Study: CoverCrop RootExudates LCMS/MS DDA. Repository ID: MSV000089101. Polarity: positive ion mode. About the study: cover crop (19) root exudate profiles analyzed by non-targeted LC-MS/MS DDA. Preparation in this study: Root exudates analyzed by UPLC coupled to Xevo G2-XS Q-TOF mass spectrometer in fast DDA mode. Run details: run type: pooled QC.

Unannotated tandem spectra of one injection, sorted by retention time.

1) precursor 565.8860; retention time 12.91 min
87.044,"15";
87.049,"22";
121.069,"17";
133.091,"57";
135.095,"16";
144.073,"18";
166.093,"63";
175.115,"15";
209.112,"16";
210.059,"36";
235.135,"16";
247.199,"24";
277.226,"22";
309.341,"18";
368.187,"19";
386.812,"22";
423.205,"16";
425.398,"46";
426.398,"16";
442.801,"31";
532.357,"49";
532.867,"100"

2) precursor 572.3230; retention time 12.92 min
133.092,"100"

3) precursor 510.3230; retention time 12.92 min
89.060,"79";
379.273,"100";
496.138,"83"

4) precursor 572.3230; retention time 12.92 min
572.343,"100";
572.480,"1"

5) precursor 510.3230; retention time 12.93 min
510.282,"1";
510.346,"100";
510.410,"1"

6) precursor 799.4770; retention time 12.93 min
799.421,"1";
799.480,"100";
799.562,"1";
799.611,"3"

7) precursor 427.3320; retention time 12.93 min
69.070,"25";
83.086,"100";
95.085,"13";
97.102,"15";
105.072,"9";
133.102,"12";
139.148,"9";
145.104,"15";
147.080,"11";
147.120,"19";
149.136,"14";
161.131,"15";
163.150,"9";
175.116,"15";
175.153,"17";
201.127,"13";
271.201,"10";
271.225,"11";
293.237,"10";
391.334,"10";
409.349,"100";
410.351,"32"

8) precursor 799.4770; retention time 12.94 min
312.217,"1";
460.308,"1";
497.015,"1";
712.421,"1";
756.427,"1";
792.398,"1";
799.481,"100"

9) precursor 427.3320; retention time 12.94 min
55.055,"12";
55.059,"10";
69.071,"19";
81.074,"14";
83.086,"100";
93.069,"9";
97.104,"20";
107.085,"13";
108.059,"11";
145.100,"15";
145.108,"13";
147.120,"19";
173.137,"13";
177.127,"12";
179.107,"10";
253.197,"46";
270.200,"9";
271.201,"10";
271.214,"24";
409.345,"63";
409.371,"14";
410.357,"39"

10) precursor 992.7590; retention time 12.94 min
117.091,"1";
133.082,"1";
133.090,"3";
175.098,"1";
177.118,"2";
205.154,"1";
221.139,"2";
265.160,"1";
297.313,"1";
385.374,"2";
386.371,"1";
397.240,"1";
397.261,"1";
441.282,"1";
510.845,"1";
723.449,"1";
763.510,"1";
965.194,"1";
975.726,"10";
976.717,"3";
976.749,"4";
992.749,"100"

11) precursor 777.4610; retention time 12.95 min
777.468,"100";
777.574,"3"

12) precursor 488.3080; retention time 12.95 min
133.090,"57";
332.112,"57";
432.368,"55";
447.320,"100";
470.412,"67"

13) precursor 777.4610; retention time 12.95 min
777.467,"100";
777.554,"1"

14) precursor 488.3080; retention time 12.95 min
93.076,"44";
133.093,"100";
211.113,"50";
286.113,"48";
290.132,"48";
311.269,"78";
381.045,"52";
443.342,"54";
447.285,"41";
447.409,"44"

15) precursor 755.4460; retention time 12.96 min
755.455,"100";
755.517,"1"

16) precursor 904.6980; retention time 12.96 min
89.059,"1";
89.068,"2";
117.090,"1";
133.085,"5";
133.093,"2";
169.202,"2";
177.113,"3";
221.140,"1";
266.171,"1";
309.190,"1";
341.326,"1";
341.342,"2";
341.355,"2";
342.349,"1";
353.224,"2";
385.374,"3";
386.370,"1";
529.324,"1";
635.389,"2";
887.675,"12";
888.673,"6";
904.696,"100"

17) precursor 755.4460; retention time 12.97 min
755.000,"1";
755.455,"100";
755.526,"1"

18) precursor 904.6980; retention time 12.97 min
89.060,"2";
117.093,"1";
133.089,"5";
134.090,"1";
175.090,"1";
175.098,"1";
177.112,"4";
179.122,"1";
197.247,"1";
221.141,"1";
341.329,"1";
341.344,"2";
341.354,"3";
353.222,"2";
385.372,"2";
386.374,"1";
397.244,"1";
635.407,"2";
843.630,"1";
887.663,"13";
888.669,"9";
904.697,"100"

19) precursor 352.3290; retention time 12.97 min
72.080,"2";
83.088,"2";
92.057,"2";
95.091,"5";
130.122,"2";
145.102,"2";
177.087,"2";
177.121,"2";
212.199,"2";
225.057,"2";
244.120,"2";
247.213,"2";
247.250,"3";
265.188,"3";
270.281,"100";
271.283,"9";
278.149,"2";
293.098,"2";
293.176,"3";
306.186,"3";
323.170,"2";
325.090,"3"

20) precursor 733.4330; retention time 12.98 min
733.342,"1";
733.441,"100";
733.548,"2"

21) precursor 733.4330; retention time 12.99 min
733.441,"100";
733.545,"3"

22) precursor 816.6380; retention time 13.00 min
89.059,"4";
89.064,"3";
99.124,"2";
133.087,"16";
177.110,"5";
177.121,"8";
221.137,"5";
265.163,"4";
309.188,"4";
341.341,"4";
385.364,"2";
385.375,"4";
397.243,"2";
483.523,"2";
485.298,"2";
547.319,"2";
755.601,"2";
799.621,"29";
800.595,"3";
800.615,"7";
800.657,"2";
816.644,"100"

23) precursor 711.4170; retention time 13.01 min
711.428,"100"

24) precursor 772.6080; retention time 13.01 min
89.059,"10";
89.066,"5";
125.137,"3";
131.071,"4";
133.086,"30";
133.096,"4";
177.113,"13";
221.139,"13";
265.170,"3";
297.315,"4";
309.191,"5";
341.349,"24";
353.217,"6";
385.357,"6";
385.378,"7";
503.307,"8";
517.459,"4";
667.538,"4";
755.588,"34";
755.614,"17";
756.592,"22";
772.615,"100"

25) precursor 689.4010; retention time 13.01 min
268.177,"100"

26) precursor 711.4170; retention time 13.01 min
711.427,"100";
711.476,"1"

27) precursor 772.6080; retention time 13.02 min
89.059,"12";
89.066,"5";
117.090,"5";
133.087,"41";
161.119,"7";
177.109,"12";
221.136,"10";
221.148,"10";
221.163,"5";
265.162,"7";
341.336,"11";
341.347,"14";
342.341,"4";
385.374,"14";
386.373,"4";
441.277,"4";
503.314,"6";
503.335,"8";
755.591,"51";
756.583,"6";
756.612,"5";
772.618,"100"

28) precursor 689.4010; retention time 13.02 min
689.414,"100";
689.518,"56"

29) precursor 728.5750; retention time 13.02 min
89.059,"36";
89.066,"12";
117.091,"26";
127.147,"9";
131.079,"9";
133.082,"39";
133.088,"93";
175.097,"17";
177.115,"93";
221.139,"18";
247.210,"8";
297.307,"11";
309.194,"11";
341.350,"46";
342.344,"11";
385.367,"20";
385.384,"12";
459.267,"9";
459.286,"22";
711.560,"100";
712.565,"34";
712.587,"11"

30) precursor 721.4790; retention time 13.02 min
85.106,"1";
265.127,"1";
304.203,"1";
340.218,"1";
392.296,"1";
490.225,"1";
693.001,"1";
721.487,"100"

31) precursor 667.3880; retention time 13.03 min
87.049,"30";
116.082,"32";
117.096,"50";
133.090,"43";
177.119,"35";
186.126,"100";
389.263,"43";
440.411,"40";
470.886,"36";
474.251,"29";
523.836,"36";
621.446,"71"

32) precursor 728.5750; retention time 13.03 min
87.053,"11";
89.056,"13";
89.064,"17";
97.105,"11";
133.087,"100";
133.098,"19";
141.165,"7";
177.110,"34";
177.121,"11";
221.145,"25";
265.165,"13";
321.244,"6";
341.344,"24";
342.338,"9";
353.223,"11";
385.363,"15";
385.379,"10";
415.260,"7";
459.281,"37";
460.299,"6";
711.559,"89";
712.573,"32"

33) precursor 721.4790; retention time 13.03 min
120.096,"1";
131.069,"1";
131.089,"1";
147.083,"1";
240.253,"1";
337.280,"1";
680.397,"1";
681.517,"1";
721.487,"100"

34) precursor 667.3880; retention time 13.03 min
132.087,"89";
133.090,"89";
163.078,"77";
177.079,"89";
244.173,"100"

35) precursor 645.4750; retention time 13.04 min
645.392,"18";
645.491,"100";
645.890,"12"

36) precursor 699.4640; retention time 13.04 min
117.092,"1";
281.168,"1";
419.270,"1";
554.998,"1";
699.473,"100"

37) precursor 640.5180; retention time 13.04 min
89.060,"22";
89.066,"29";
117.090,"11";
128.150,"7";
131.073,"8";
133.087,"100";
135.103,"6";
177.108,"21";
177.116,"55";
221.145,"12";
297.321,"6";
327.184,"6";
341.338,"13";
341.365,"8";
342.352,"15";
371.225,"13";
371.240,"6";
385.375,"12";
535.458,"6";
579.490,"7";
623.508,"24";
624.513,"12"

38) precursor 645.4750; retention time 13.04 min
645.388,"14";
645.491,"100";
645.890,"11";
645.928,"1"

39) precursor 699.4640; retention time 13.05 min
529.960,"100"

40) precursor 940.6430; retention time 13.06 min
131.069,"1";
157.088,"1";
193.125,"1";
233.195,"1";
263.112,"1";
277.218,"1";
321.252,"1";
322.239,"1";
439.115,"1";
473.258,"1";
491.321,"1";
499.267,"1";
501.100,"1";
535.280,"1";
667.411,"1";
699.371,"1";
699.964,"1";
784.401,"1";
822.529,"1";
911.087,"1";
923.624,"3";
940.636,"100"

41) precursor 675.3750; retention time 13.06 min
89.066,"38";
131.075,"100";
133.085,"46";
175.097,"27";
191.114,"39";
211.137,"37";
229.142,"53";
233.098,"70";
233.178,"39";
233.189,"44";
247.205,"45";
275.244,"45";
292.242,"28";
318.907,"44";
321.252,"68";
335.258,"70";
358.253,"33";
461.431,"29";
602.429,"30";
615.429,"29";
622.449,"29";
646.923,"30"

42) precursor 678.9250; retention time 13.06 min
87.048,"97";
175.136,"61";
204.102,"64";
233.195,"88";
234.047,"64";
256.112,"61";
259.182,"58";
262.155,"100";
314.245,"61";
357.138,"70";
361.331,"58";
391.246,"76";
438.276,"73";
438.802,"61";
453.362,"82";
461.355,"61";
526.125,"67";
552.280,"76";
560.228,"76";
612.893,"82";
622.458,"64";
665.423,"76"

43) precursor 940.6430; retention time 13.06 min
165.100,"5";
220.963,"4";
271.164,"2";
277.215,"3";
297.162,"1";
320.252,"5";
322.252,"2";
453.310,"1";
774.419,"2";
785.516,"3";
788.418,"1";
799.435,"2";
812.484,"6";
870.592,"1";
883.549,"2";
890.825,"3";
923.572,"2";
923.612,"3";
924.098,"2";
924.621,"2";
932.141,"2";
940.637,"100"

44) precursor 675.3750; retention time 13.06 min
87.044,"74";
117.091,"31";
133.086,"64";
163.112,"44";
166.094,"27";
175.105,"100";
203.095,"28";
217.124,"38";
233.160,"30";
261.232,"27";
262.874,"27";
277.218,"59";
291.137,"28";
291.232,"52";
292.226,"36";
308.118,"33";
333.247,"29";
437.250,"38";
562.407,"30";
572.058,"35";
646.374,"67";
646.402,"80"

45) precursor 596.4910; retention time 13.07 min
83.086,"5";
89.061,"54";
89.068,"8";
117.091,"8";
133.086,"100";
134.085,"5";
134.095,"4";
177.116,"45";
195.128,"6";
221.144,"4";
239.153,"10";
283.178,"5";
297.315,"6";
309.200,"5";
327.198,"8";
327.216,"7";
341.338,"6";
342.352,"5";
385.372,"11";
569.363,"5";
579.482,"20";
580.484,"10"

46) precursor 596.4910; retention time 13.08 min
85.101,"5";
89.060,"67";
90.068,"7";
97.104,"9";
111.114,"5";
113.136,"9";
133.088,"100";
134.089,"5";
177.115,"34";
178.113,"5";
183.208,"4";
183.218,"8";
239.151,"8";
265.161,"5";
283.174,"8";
327.199,"8";
327.210,"24";
341.332,"5";
385.380,"5";
580.483,"8";
580.511,"8";
596.500,"8"

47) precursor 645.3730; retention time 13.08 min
645.388,"100";
645.479,"2";
645.503,"1"

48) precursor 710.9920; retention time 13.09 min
117.092,"100";
151.055,"17";
175.127,"26";
186.127,"17";
209.124,"30";
226.217,"24";
244.159,"16";
253.176,"16";
265.163,"24";
292.226,"27";
298.190,"26";
331.150,"16";
377.045,"16";
417.360,"16";
446.214,"19";
467.693,"16";
487.322,"31";
579.375,"18";
580.390,"19";
605.240,"25";
608.486,"16";
679.617,"16"

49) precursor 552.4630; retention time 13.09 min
71.088,"10";
85.103,"11";
89.063,"100";
99.119,"19";
117.092,"20";
125.141,"13";
126.095,"13";
133.082,"83";
133.089,"77";
135.101,"13";
138.098,"10";
177.111,"64";
190.052,"12";
195.123,"27";
239.145,"12";
239.152,"23";
240.152,"15";
267.276,"11";
341.330,"12";
511.287,"15";
511.376,"11";
535.456,"23"

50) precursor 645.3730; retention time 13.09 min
645.388,"100";
645.467,"1";
645.503,"1"

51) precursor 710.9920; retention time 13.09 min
117.092,"100";
175.129,"17";
186.119,"51";
186.128,"78";
215.150,"28";
231.126,"16";
233.181,"37";
329.145,"18";
391.264,"21";
412.406,"16";
431.231,"17";
436.333,"39";
437.244,"20";
447.295,"20";
524.506,"18";
602.393,"18";
605.312,"21";
623.378,"16";
645.378,"26";
667.922,"31";
683.414,"17";
689.927,"16"

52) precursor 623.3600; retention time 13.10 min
623.376,"100";
623.477,"1"

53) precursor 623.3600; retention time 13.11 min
623.375,"100";
623.476,"1"

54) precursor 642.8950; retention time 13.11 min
121.066,"100";
149.094,"43";
165.090,"55";
233.196,"40";
260.168,"37";
265.146,"53";
277.227,"74";
282.179,"47";
289.188,"49";
291.227,"80";
291.240,"98";
304.200,"37";
311.705,"54";
363.172,"49";
363.186,"52";
407.198,"91";
407.226,"47";
408.220,"50";
451.216,"42";
451.238,"85";
495.273,"37";
511.492,"38"

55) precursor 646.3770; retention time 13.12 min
100.109,"65";
210.081,"82";
305.253,"65";
369.314,"100";
598.883,"65";
604.409,"72";
607.013,"90"

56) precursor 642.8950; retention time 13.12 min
57.070,"30";
71.086,"25";
121.063,"100";
121.070,"26";
147.083,"46";
233.194,"56";
239.142,"24";
247.207,"58";
255.155,"38";
277.212,"46";
277.226,"39";
282.180,"32";
284.148,"32";
289.176,"39";
304.676,"26";
311.208,"56";
355.227,"38";
407.202,"68";
451.228,"37";
495.262,"26";
569.299,"25";
642.904,"67"

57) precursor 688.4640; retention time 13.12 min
117.095,"100";
157.103,"33";
157.126,"52";
175.140,"33";
186.122,"48";
225.159,"41";
233.175,"93";
277.230,"32";
313.205,"42";
390.265,"39";
399.150,"57";
429.280,"80";
445.285,"51";
447.305,"43";
503.312,"47";
549.498,"40";
561.342,"44";
602.359,"41";
606.975,"39";
619.399,"46";
646.379,"47";
679.480,"38"

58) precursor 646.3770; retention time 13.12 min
64.984,"84";
174.886,"39";
221.166,"41";
239.137,"39";
241.164,"53";
248.171,"43";
255.155,"51";
272.158,"57";
321.182,"49";
321.243,"41";
323.252,"45";
335.201,"65";
346.183,"41";
377.255,"39";
419.209,"84";
507.454,"47";
582.833,"43";
606.389,"41";
622.419,"59";
624.355,"100";
628.929,"53";
629.403,"55"

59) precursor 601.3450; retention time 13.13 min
601.362,"100";
601.469,"1";
601.499,"1"

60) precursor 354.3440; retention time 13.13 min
88.111,"4";
102.094,"5";
116.119,"4";
284.295,"100";
284.340,"4";
285.298,"14";
285.312,"4"

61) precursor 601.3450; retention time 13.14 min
601.362,"100";
601.463,"1";
601.717,"1"

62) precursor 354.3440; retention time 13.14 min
102.093,"4";
172.170,"3";
284.296,"100";
285.292,"6";
285.303,"9"

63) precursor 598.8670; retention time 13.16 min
71.089,"39";
85.100,"18";
111.006,"41";
121.066,"35";
122.065,"21";
133.085,"33";
147.081,"34";
147.089,"22";
165.093,"18";
177.112,"26";
196.107,"34";
233.196,"22";
235.144,"35";
247.204,"100";
273.232,"32";
277.218,"53";
279.154,"18";
291.238,"38";
407.201,"31";
451.224,"29"
